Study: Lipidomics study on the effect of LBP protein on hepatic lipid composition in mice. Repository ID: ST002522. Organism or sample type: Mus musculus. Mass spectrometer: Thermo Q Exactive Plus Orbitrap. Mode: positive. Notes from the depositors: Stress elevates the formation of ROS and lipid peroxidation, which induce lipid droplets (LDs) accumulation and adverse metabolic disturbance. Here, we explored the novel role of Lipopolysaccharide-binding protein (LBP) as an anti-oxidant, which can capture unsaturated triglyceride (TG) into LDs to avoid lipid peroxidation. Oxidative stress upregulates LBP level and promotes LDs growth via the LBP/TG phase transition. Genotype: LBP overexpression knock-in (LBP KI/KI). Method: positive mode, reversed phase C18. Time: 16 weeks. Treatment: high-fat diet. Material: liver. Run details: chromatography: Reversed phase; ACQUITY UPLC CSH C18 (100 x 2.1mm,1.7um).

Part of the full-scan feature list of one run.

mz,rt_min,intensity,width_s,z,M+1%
384.310,1.27,2.5e5,11,-,-
340.284,1.27,2.4e5,14,-,-
354.242,1.27,2.3e5,11,-,-
312.231,1.27,1.8e5,5,-,-
228.270,1.27,1.3e5,14,-,-
381.253,1.27,1.3e5,8,-,-
239.202,1.27,9.3e4,56,-,-
752.643,1.27,8.9e4,54,-,-
277.181,1.27,8.9e4,20,-,-
230.249,1.29,1.6e6,10,1,16
687.206,1.29,9.7e4,53,-,-
371.281,1.29,7.5e4,16,-,-
290.270,1.32,4.6e5,11,1,21
316.286,1.32,2.0e5,67,-,-
277.106,1.32,8.9e4,23,-,-
288.291,1.34,1.6e6,12,1,17
294.244,1.34,1.5e5,24,-,-
332.200,1.34,1.4e5,12,-,-
324.276,1.34,1.1e5,8,-,-
286.312,1.34,9.5e4,12,-,-
424.284,1.34,9.5e4,16,-,-
292.228,1.34,8.8e4,19,-,-
307.228,1.34,8.7e4,46,-,-
361.275,1.36,1.2e6,14,1,25
621.307,1.36,1.2e6,12,1,29
638.334,1.36,3.8e5,12,1,31
570.285,1.36,3.6e5,16,1,29
304.301,1.36,2.3e5,10,-,-
244.265,1.36,2.2e5,16,-,-
681.245,1.36,9.0e4,11,-,-
603.296,1.39,3.7e5,12,-,-
272.260,1.39,3.3e5,10,1,16
659.263,1.39,2.9e5,11,1,32
643.289,1.39,1.8e5,14,1,40
604.282,1.39,1.4e5,8,-,-
406.273,1.39,1.1e5,19,-,-
364.897,1.39,7.4e4,18,-,-
580.283,1.43,2.6e5,10,1,33
304.286,1.43,1.0e5,11,-,-
348.923,1.43,8.4e4,14,-,-
